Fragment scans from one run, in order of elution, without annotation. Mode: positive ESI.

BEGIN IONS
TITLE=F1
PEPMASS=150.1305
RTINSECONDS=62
106.0670 11
107.0593 16
116.9281 14
120.0846 16
121.0790 15
134.0945 100
134.9374 19
135.1024 76
136.1072 13
END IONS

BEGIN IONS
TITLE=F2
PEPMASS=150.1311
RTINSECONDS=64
93.0714 22
103.0492 13
110.0199 15
116.9281 13
117.0616 22
120.0798 24
134.0939 61
135.1023 100
136.1084 11
138.1302 6
150.1273 26
END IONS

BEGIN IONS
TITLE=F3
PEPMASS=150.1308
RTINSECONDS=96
88.0152 14
93.0689 15
97.9679 15
98.9137 20
103.0573 18
104.0090 33
106.0609 15
108.0769 17
119.0684 5
120.0815 20
122.0972 17
134.0949 50
134.9375 11
135.1014 100
135.9241 7
136.1051 16
136.1562 11
136.8468 12
150.1273 41
END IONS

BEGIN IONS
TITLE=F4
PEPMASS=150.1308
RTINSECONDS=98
107.0764 11
120.0781 13
121.0813 12
123.0934 8
134.0954 100
134.9376 12
135.1026 94
136.1011 16
END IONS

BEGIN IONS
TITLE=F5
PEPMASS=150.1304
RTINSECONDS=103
106.0629 13
107.8783 5
116.9282 11
120.0814 11
121.0790 14
128.0596 15
134.0946 73
134.1319 11
134.9419 12
135.1028 100
136.1036 13
136.1702 6
150.1265 43
END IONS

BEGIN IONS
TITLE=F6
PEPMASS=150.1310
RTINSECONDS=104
98.9829 16
106.0680 17
116.9324 11
118.0696 13
120.0807 20
121.0877 18
132.9634 12
134.0940 51
134.8634 18
134.9304 9
135.1019 100
135.1455 15
136.1071 13
137.1402 9
END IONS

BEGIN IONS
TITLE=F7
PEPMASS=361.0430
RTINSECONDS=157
101.9452 12
148.0707 13
158.9206 10
159.0736 12
195.9357 9
202.0502 11
202.9111 10
226.9906 58
227.9845 12
228.9883 100
229.9033 11
249.0907 15
249.9615 17
270.9961 10
280.8921 11
313.2006 12
331.2182 10
333.2497 9
339.2017 13
341.8827 11
359.0386 10
359.2272 10
END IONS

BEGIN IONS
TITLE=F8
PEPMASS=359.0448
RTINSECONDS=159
148.0700 8
162.0897 6
193.9931 10
209.9534 5
211.9653 11
214.9107 7
223.9223 9
226.9073 7
226.9913 85
227.9915 15
228.9890 100
229.9945 9
238.9897 6
250.9881 7
269.0271 6
269.9973 8
274.8921 8
292.9005 5
296.8821 7
299.0223 7
301.0044 8
311.8879 6
END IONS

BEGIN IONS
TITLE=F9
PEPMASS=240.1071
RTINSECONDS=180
104.0499 29
116.0500 24
120.0545 59
129.0098 24
131.0637 22
133.0593 27
137.0589 66
150.0659 22
162.0530 100
162.0914 45
163.0646 29
167.0867 39
183.0077 22
195.0818 28
197.9660 42
199.9608 32
207.0716 28
211.9419 28
222.0895 22
225.0771 87
225.9837 25
226.0858 40
END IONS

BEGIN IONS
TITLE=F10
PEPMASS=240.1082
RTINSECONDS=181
92.0408 47
104.0577 48
109.0890 48
118.0522 50
120.0586 46
124.0513 43
130.0638 98
133.0614 53
135.0455 100
137.0589 48
138.0600 57
147.0620 60
149.9219 58
162.0551 74
162.0847 75
163.0910 45
164.9172 47
196.9569 75
197.9628 63
199.9597 45
213.0361 43
213.1029 48
END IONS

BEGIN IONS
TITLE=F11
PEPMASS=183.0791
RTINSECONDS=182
97.9709 28
98.9806 14
99.9692 14
101.9499 100
116.9351 17
116.9670 11
117.9765 13
122.9433 13
126.9631 17
134.9433 14
139.0605 8
140.9532 12
155.9764 15
158.0262 15
158.9670 15
160.9946 13
164.9657 9
170.0580 10
178.9992 15
END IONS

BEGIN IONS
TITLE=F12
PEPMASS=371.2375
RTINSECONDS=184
133.0783 16
140.8970 10
157.0194 10
162.0897 7
165.9255 13
182.9507 11
186.9128 13
200.1056 11
206.9193 10
234.1228 13
241.0089 100
241.7265 5
242.0077 11
242.9979 15
267.9152 12
281.9321 12
288.8715 11
291.1525 9
321.9212 5
328.8859 8
330.9572 11
351.1888 9
END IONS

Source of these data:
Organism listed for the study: Scleractinia
Mass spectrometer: maXis
Preparation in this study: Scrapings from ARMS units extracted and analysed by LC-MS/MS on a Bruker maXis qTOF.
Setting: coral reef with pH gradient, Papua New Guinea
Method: maXis qTOF LC-MS
Material: ARMS unit scrapings
Title: Papua New Guinea pH gradient ARMS
MassIVE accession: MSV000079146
